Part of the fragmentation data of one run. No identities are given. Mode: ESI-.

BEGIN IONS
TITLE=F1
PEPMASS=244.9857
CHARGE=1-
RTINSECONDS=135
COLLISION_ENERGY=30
118.923 100
180.989 83
99.925 8
200.859 6
223.817 3
223.829 3
END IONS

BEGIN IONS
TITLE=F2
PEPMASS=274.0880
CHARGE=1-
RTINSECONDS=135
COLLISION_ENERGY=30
179.840 100
223.811 64
99.925 38
112.985 25
95.071 24
225.147 24
213.172 21
255.796 20
189.123 20
66.997 19
193.004 19
69.070 18
50.930 15
END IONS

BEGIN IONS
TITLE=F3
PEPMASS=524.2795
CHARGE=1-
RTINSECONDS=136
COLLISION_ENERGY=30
221.130 100
283.243 20
327.234 19
513.462 16
256.933 16
273.175 16
57.077 13
END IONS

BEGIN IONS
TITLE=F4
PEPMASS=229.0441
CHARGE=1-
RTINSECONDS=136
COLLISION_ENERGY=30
112.985 100
196.916 58
68.995 24
182.988 13
102.928 5
199.851 3
END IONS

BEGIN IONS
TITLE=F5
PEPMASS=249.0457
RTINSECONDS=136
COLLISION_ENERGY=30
248.973 100
248.943 1
249.004 1
249.049 1
END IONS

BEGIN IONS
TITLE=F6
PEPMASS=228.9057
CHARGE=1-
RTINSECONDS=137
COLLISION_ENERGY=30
112.985 100
196.916 60
228.906 55
68.995 23
182.988 13
102.928 4
199.851 3
END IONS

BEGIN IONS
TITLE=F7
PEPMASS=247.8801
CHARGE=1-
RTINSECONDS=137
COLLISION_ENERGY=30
212.911 100
118.923 61
134.894 16
224.963 3
112.985 2
END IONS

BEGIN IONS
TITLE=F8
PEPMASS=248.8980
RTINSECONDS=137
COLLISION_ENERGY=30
248.973 100
248.943 1
248.997 1
248.901 1
248.949 1
249.004 1
END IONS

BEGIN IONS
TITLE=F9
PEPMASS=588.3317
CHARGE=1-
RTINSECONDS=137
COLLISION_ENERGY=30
303.233 100
553.437 20
413.933 19
522.262 19
205.110 18
422.275 17
414.489 17
139.840 16
95.930 15
53.010 15
END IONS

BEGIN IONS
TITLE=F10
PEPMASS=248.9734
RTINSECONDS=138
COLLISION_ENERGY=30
248.974 100
248.943 1
249.004 1
END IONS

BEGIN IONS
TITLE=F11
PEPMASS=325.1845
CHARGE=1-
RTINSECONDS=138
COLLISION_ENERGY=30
325.185 100
212.910 8
222.945 6
112.984 5
230.882 4
222.962 4
231.191 2
118.944 2
118.923 2
289.928 2
71.881 2
256.150 2
111.137 2
199.242 2
END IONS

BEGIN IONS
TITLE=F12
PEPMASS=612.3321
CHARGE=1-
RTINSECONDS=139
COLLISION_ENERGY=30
220.951 100
283.243 17
224.070 16
327.232 15
77.971 14
333.847 12
358.310 12
575.067 12
132.119 11
78.010 11
END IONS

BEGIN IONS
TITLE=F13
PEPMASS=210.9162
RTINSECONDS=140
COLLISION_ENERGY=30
116.929 100
210.916 64
112.985 6
116.896 4
178.858 3
END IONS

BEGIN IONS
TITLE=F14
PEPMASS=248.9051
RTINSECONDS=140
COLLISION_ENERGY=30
248.974 100
249.004 1
248.949 1
248.943 1
248.997 1
END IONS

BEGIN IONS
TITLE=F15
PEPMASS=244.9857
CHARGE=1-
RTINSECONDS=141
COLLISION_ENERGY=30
118.923 100
180.989 82
99.925 10
200.859 9
116.927 3
END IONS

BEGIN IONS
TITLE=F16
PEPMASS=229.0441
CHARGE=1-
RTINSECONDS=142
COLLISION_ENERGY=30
112.984 100
196.916 64
68.994 23
182.988 11
102.928 5
199.850 4
184.863 2
END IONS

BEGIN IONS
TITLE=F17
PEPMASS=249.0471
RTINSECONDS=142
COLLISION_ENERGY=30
248.974 100
249.004 1
248.901 1
248.944 1
END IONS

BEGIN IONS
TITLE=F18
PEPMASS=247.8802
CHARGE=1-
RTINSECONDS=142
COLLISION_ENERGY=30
212.911 100
118.923 57
134.894 22
224.781 3
224.963 2
210.916 2
END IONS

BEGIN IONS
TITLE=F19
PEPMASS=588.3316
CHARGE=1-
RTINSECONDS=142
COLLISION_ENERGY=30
220.849 100
303.233 93
173.030 13
480.793 13
503.904 12
541.168 12
END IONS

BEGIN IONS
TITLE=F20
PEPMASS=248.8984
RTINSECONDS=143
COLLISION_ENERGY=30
248.974 100
248.943 1
248.997 1
248.902 1
END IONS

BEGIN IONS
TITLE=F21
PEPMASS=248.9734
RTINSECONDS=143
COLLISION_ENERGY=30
248.974 100
248.943 1
248.997 1
249.004 1
END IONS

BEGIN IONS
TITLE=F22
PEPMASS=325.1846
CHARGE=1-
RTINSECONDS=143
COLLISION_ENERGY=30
325.185 100
212.910 5
222.951 3
112.985 3
118.923 1
230.882 1
222.965 1
197.804 1
END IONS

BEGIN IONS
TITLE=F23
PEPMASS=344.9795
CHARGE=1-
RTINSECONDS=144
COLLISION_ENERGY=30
280.983 100
225.146 35
60.917 20
END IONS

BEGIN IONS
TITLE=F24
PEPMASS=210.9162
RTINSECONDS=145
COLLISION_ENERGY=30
116.929 100
210.916 67
112.985 5
178.858 4
116.896 3
END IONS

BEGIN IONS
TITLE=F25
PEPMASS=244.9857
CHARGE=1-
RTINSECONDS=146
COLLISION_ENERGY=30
118.923 100
180.989 74
99.925 9
200.859 7
116.928 3
112.985 2
201.849 2
END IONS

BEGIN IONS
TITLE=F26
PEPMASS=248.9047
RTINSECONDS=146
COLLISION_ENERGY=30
248.973 100
248.943 1
249.004 1
END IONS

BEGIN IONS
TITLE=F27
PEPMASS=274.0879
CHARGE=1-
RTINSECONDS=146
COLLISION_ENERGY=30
179.840 100
99.925 39
137.951 18
205.978 16
252.249 16
146.136 16
181.899 16
209.900 15
END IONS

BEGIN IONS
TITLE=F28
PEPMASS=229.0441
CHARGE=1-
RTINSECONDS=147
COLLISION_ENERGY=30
112.985 100
196.916 75
68.995 26
182.988 11
102.928 6
199.851 4
184.864 3
132.991 2
END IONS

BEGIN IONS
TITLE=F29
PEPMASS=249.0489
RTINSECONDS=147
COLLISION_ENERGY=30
248.974 100
249.005 1
248.944 1
248.901 1
END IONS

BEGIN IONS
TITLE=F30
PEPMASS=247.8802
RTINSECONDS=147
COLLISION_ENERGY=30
212.911 100
118.923 54
134.894 20
224.773 3
224.963 2
END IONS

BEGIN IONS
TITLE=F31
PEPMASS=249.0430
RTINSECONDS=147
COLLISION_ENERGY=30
248.973 100
248.943 1
249.003 1
248.997 1
248.949 1
248.904 1
END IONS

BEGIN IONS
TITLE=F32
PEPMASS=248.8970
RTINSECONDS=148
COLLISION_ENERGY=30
248.974 100
249.004 1
248.949 1
248.943 1
248.901 1
END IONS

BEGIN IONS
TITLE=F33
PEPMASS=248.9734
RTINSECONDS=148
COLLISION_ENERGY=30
248.974 100
248.943 1
248.997 1
END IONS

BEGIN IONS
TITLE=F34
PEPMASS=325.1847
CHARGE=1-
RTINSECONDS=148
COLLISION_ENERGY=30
325.185 100
212.911 10
118.923 4
222.956 3
112.984 2
222.942 2
213.155 2
190.213 1
305.129 1
202.093 1
146.994 1
160.159 1
110.911 1
59.952 1
63.883 1
END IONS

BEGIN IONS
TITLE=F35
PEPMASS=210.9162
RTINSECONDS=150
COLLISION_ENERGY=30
116.929 100
210.916 67
112.985 5
178.858 3
116.896 2
END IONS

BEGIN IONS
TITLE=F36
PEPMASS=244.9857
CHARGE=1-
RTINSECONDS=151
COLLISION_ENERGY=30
118.923 100
180.989 92
99.925 10
200.859 9
116.928 3
112.985 2
END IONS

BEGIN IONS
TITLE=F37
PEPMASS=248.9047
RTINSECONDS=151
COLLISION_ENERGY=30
248.973 100
249.004 1
248.943 1
END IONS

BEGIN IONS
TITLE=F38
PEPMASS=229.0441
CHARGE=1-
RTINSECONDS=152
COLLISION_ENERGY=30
112.985 100
196.916 84
68.994 23
182.988 12
102.928 7
199.851 4
184.863 3
END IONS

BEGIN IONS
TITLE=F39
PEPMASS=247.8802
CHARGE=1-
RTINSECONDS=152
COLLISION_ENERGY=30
212.911 100
118.923 60
134.894 22
101.924 2
END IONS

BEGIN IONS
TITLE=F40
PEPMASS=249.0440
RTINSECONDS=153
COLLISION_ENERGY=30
248.973 100
249.004 1
249.046 1
248.943 1
END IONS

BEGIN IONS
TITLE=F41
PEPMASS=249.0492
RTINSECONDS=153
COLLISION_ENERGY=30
248.973 100
249.004 1
248.950 1
249.046 1
END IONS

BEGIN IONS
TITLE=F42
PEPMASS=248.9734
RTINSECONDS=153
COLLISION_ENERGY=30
248.974 100
248.943 1
249.004 1
END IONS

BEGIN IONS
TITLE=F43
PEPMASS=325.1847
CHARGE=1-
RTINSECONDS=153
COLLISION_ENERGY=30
325.185 100
212.910 24
222.956 10
230.882 6
118.923 6
112.985 5
222.941 5
288.233 4
276.811 3
220.998 3
213.183 3
59.038 3
64.004 3
63.018 3
END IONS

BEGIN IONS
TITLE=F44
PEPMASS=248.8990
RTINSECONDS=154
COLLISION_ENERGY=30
248.973 100
248.943 1
248.997 1
248.949 1
END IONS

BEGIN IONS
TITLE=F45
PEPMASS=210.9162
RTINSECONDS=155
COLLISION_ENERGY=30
116.929 100
210.916 66
112.985 5
178.858 2
END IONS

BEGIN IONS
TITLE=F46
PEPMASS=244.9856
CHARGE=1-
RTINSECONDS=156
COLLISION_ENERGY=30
118.923 100
180.989 70
99.925 10
200.859 7
201.849 2
END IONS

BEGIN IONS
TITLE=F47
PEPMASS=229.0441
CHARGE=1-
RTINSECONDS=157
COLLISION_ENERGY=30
112.985 100
196.916 92
68.994 24
182.988 11
102.928 7
199.851 5
184.863 3
132.991 2
END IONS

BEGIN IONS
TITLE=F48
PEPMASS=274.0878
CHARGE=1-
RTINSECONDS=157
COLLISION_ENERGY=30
179.840 100
223.815 62
99.925 61
115.920 44
223.801 35
51.081 30
END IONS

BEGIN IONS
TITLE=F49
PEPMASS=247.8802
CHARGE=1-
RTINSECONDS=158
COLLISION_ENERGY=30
212.911 100
118.923 60
134.894 21
112.985 2
END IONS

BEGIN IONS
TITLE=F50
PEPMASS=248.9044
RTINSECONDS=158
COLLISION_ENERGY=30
248.973 100
249.004 1
248.950 1
248.943 1
END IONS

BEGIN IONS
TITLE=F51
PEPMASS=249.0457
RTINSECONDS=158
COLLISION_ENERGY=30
248.973 100
248.943 1
248.901 1
249.004 1
248.997 1
248.949 1
END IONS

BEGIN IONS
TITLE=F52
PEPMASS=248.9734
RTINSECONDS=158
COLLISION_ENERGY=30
248.974 100
249.004 1
248.943 1
249.046 1
END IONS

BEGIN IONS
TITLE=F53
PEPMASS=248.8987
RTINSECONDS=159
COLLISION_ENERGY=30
248.973 100
249.004 1
248.902 1
248.944 1
END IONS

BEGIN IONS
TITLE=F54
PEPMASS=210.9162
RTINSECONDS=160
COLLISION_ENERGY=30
116.929 100
210.916 70
112.985 4
END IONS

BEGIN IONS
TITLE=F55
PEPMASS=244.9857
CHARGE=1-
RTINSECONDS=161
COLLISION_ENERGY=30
118.923 100
180.989 62
200.859 10
99.925 9
116.927 2
END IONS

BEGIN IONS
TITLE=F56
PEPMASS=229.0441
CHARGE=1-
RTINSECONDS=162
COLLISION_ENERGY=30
196.916 100
112.985 95
68.995 22
182.988 11
102.928 8
199.851 6
184.863 4
99.925 2
END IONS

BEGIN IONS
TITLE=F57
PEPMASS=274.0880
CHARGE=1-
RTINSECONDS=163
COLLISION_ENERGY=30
179.840 100
223.814 53
99.925 40
112.984 29
223.799 28
225.122 25
116.927 24
181.983 23
86.112 22
80.926 22
86.030 22
59.009 21
END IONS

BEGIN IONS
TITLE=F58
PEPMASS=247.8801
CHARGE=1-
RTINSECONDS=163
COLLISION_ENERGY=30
212.911 100
118.923 55
134.894 18
END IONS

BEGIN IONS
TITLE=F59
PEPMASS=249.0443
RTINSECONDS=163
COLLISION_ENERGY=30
248.974 100
248.943 1
249.004 1
248.949 1
249.046 1
END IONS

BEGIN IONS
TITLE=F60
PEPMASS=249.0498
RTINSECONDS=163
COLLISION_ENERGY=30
248.973 100
248.943 1
249.004 1
249.049 1
END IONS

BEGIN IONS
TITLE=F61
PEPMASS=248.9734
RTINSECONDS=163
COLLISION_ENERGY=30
248.973 100
249.004 1
END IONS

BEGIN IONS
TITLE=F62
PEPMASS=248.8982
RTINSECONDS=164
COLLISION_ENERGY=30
248.973 100
249.004 1
248.943 1
249.045 1
END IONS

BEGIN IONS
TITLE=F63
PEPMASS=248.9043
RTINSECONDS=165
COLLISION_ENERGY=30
248.974 100
248.943 1
248.949 1
249.004 1
END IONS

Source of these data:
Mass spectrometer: Thermo Q Exactive HF-X Orbitrap
Run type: pooled QC
Method: reversed phase C30, polarity switching
Run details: sample source: Plasma VLDL Fraction; sec fraction: QC Pool; material: Blood (plasma); chromatography: Reversed phase; Thermo Accucore C30 (150 x 2.1 mm, 2.6 µm)
Study: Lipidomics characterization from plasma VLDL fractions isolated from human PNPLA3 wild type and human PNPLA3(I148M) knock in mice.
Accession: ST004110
